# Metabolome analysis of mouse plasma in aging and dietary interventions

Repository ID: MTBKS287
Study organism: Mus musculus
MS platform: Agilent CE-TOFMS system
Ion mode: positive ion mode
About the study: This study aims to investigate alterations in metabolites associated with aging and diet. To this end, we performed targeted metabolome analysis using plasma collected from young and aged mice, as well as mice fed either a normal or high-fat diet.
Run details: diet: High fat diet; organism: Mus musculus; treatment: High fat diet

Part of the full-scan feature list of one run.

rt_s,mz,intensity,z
2960,93.054,4.6e3,-
2960,297.245,2.6e3,-
2963,66.404,5.9e3,-
2965,66.024,8.8e3,-
2965,66.587,4.7e3,-
2966,297.245,2.7e3,-
2966,425.220,6.4e3,1
2966,66.747,3.8e3,-
2967,134.997,5.7e3,-
2967,116.986,5.6e3,-
2967,84.961,2.8e3,-
2968,165.063,4.0e3,-
2968,68.074,2.8e3,-
2969,162.995,3.9e3,-
2970,153.034,6.2e3,-
2971,66.827,3.7e3,-
2972,66.729,4.2e3,-
2972,107.072,4.0e3,-
2974,66.230,8.5e3,-
2976,457.353,2.9e3,-
2977,64.017,3.8e3,-
2978,135.002,5.1e3,-
2978,67.026,3.2e3,-
2978,66.997,3.2e3,-
2980,162.995,3.8e3,-
2980,66.427,5.7e3,-
2980,297.239,2.8e3,-
2981,66.870,3.3e3,-
2982,457.346,2.6e3,-
2982,51.106,2.6e3,-
2982,67.275,3.1e3,-
2983,66.230,8.9e3,-
2984,66.277,7.1e3,-
2984,297.245,2.8e3,-
2986,67.181,3.6e3,-
2987,68.022,4.2e3,-
2987,67.290,2.7e3,-
2988,66.700,4.2e3,-
2988,97.215,2.6e3,-
2990,425.220,7.0e3,-
